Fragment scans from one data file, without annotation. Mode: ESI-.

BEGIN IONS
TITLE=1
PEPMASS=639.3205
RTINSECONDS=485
639.3206 100
END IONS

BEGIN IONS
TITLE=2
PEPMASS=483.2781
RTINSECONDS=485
483.2781 100
481.2827 5
END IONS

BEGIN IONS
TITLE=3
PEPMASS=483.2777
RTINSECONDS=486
483.2786 100
479.2470 2
465.2682 8
255.2332 3
116.9286 20
115.9207 15
99.9258 10
END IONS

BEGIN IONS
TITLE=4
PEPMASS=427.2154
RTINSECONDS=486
427.2155 100
END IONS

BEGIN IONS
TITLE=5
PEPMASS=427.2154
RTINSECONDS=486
427.2172 14
115.9208 100
END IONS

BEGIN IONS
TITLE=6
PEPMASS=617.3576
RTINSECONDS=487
617.3577 100
END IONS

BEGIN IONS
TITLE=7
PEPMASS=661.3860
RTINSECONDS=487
661.3855 100
END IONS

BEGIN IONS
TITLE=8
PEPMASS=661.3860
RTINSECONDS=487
661.3839 100
625.4203 1
96.9601 5
END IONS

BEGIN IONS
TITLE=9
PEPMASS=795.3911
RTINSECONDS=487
795.3910 100
END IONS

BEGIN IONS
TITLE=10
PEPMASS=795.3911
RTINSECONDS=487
795.3923 70
457.1090 4
196.8950 100
180.9001 6
179.8922 4
178.8844 20
78.9589 7
END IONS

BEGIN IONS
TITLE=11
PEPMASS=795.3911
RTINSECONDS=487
795.3919 62
457.1092 4
196.8951 100
180.9001 6
179.8924 4
178.8846 17
78.9589 7
END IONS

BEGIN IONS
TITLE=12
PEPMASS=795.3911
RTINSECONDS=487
795.3922 63
457.1093 4
196.8949 100
180.9002 6
179.8923 4
178.8844 15
78.9588 7
END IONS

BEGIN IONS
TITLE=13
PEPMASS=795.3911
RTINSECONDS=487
795.3917 63
457.1088 4
196.8951 100
180.9001 5
179.8924 3
178.8845 12
78.9588 6
END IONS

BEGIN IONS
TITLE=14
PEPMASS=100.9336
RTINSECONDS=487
100.9338 15
100.9261 38
99.9259 100
END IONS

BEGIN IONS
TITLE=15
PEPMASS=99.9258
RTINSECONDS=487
99.9258 100
END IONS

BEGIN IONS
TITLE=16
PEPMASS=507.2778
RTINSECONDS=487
507.2780 100
END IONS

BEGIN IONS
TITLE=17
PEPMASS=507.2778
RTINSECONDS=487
507.2781 100
282.2518 5
281.2485 2
96.9600 3
80.9649 2
END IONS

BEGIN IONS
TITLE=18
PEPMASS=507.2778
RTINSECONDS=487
507.2787 100
END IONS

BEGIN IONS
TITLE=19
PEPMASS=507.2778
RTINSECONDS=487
507.2794 100
282.2523 4
END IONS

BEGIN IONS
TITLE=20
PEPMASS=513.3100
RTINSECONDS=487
513.3099 100
END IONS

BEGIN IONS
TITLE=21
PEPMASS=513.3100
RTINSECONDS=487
513.3103 100
96.9602 14
END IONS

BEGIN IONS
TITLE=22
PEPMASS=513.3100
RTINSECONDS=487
513.3091 100
269.2489 15
187.0979 8
125.0972 18
96.9601 14
END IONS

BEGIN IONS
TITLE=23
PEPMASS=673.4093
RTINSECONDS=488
627.4035 17
409.2361 14
393.2315 11
392.2292 13
391.2256 40
281.2481 25
257.2392 14
256.2363 32
255.2331 100
152.9959 70
END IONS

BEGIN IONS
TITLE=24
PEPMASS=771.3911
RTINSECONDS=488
771.3914 57
433.2362 6
279.2330 4
196.8950 100
180.9002 5
178.8845 12
152.9960 5
78.9589 7
END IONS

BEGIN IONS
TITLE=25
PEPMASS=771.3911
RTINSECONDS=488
771.3918 60
433.2360 7
279.2332 5
196.8950 100
180.8999 5
178.8844 12
152.9960 7
78.9588 7
END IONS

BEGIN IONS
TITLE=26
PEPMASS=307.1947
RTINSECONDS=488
307.1947 100
END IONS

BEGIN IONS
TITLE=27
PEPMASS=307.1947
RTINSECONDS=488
307.1950 100
96.9601 24
END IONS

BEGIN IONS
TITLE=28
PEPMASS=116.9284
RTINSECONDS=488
116.9287 100
100.9261 1
99.9258 17
END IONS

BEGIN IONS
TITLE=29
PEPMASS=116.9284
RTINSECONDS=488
116.9286 100
100.9259 1
99.9258 16
END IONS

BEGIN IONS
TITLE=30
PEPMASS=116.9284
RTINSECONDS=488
116.9287 100
100.9262 1
99.9259 17
END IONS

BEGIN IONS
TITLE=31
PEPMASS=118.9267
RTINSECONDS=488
118.9260 100
101.9240 16
END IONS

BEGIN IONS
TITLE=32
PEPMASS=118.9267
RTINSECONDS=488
118.9256 100
101.9240 13
END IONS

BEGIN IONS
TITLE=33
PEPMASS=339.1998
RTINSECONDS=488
339.1998 100
337.2054 71
325.1841 7
END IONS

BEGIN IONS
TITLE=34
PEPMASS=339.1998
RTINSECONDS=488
339.2002 100
183.0121 4
END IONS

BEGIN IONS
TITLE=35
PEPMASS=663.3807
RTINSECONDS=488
663.3781 100
627.4383 8
196.8954 4
78.9589 5
END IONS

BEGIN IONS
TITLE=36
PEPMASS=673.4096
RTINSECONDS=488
627.4044 83
409.2361 18
392.2297 13
391.2259 45
281.2486 30
257.2399 13
256.2367 28
255.2333 100
152.9960 60
78.9589 44
END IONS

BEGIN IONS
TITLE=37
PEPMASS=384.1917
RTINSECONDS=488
384.1917 100
382.1984 4
381.1950 21
314.2417 4
313.2383 19
END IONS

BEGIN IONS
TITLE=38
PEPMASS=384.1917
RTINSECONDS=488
384.1921 100
372.1896 1
354.1830 1
338.3502 1
117.9286 9
116.9286 16
116.9205 3
115.9206 6
100.9260 5
99.9258 9
END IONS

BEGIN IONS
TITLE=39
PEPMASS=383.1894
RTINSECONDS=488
383.1894 100
381.1950 6
314.2417 1
313.2383 5
END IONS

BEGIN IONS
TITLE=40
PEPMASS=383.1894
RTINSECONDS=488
383.1905 100
337.3467 6
116.9287 26
115.9209 8
99.9258 15
END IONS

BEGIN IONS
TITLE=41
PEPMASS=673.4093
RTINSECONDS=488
409.2358 12
393.2320 15
392.2295 18
391.2258 31
281.2475 15
257.2394 12
256.2365 28
255.2332 62
152.9959 56
78.9589 100
END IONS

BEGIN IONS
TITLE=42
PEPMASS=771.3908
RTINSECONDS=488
771.3908 19
716.5146 10
715.5113 40
714.5081 100
651.3725 4
650.3676 11
620.3649 3
619.3618 10
END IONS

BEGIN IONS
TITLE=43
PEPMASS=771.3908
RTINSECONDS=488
771.3907 13
196.8947 100
180.8998 6
179.8919 4
178.8842 13
78.9589 33
END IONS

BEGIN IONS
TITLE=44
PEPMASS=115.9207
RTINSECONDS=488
115.9207 100
99.9258 40
END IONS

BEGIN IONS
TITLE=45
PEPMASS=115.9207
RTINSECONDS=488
115.9208 100
99.9258 44
END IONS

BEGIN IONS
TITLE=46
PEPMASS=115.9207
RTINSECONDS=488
115.9207 100
99.9258 40
END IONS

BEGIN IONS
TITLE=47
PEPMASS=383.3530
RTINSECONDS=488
383.3534 100
337.3480 2
END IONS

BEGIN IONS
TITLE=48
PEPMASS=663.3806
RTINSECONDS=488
663.3806 100
627.4385 7
591.4625 3
END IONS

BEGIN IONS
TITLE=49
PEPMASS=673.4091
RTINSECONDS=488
673.4087 100
627.4039 54
END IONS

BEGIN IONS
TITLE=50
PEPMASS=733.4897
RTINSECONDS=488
733.4899 23
675.4070 34
674.4125 35
673.4091 100
669.4587 22
665.3780 49
664.3841 32
663.3808 78
540.3987 22
539.3953 63
END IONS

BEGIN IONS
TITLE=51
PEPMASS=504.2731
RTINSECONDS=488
504.2731 100
END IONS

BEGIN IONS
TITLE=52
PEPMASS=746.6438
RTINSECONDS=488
746.6439 100
END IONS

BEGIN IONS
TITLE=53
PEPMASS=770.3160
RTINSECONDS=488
770.3160 66
768.3197 40
767.3160 100
END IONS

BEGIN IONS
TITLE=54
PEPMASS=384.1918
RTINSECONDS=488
384.1924 100
338.3509 2
117.9286 7
116.9287 14
116.9205 2
115.9206 5
100.9260 5
99.9258 9
END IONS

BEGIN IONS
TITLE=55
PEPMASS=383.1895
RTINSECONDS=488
383.1911 100
337.3488 7
116.9286 29
115.9208 10
99.9259 16
END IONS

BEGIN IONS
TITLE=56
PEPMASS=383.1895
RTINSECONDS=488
383.1874 100
116.9286 23
115.9207 9
99.9258 14
END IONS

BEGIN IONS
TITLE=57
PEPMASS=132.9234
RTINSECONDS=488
132.9235 10
115.9207 100
END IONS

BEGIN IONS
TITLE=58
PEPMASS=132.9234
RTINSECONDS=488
132.9235 9
115.9208 100
END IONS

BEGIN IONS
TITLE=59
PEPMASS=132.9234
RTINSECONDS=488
132.9233 10
115.9208 100
END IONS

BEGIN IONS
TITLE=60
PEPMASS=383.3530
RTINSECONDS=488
383.3532 100
337.3475 2
END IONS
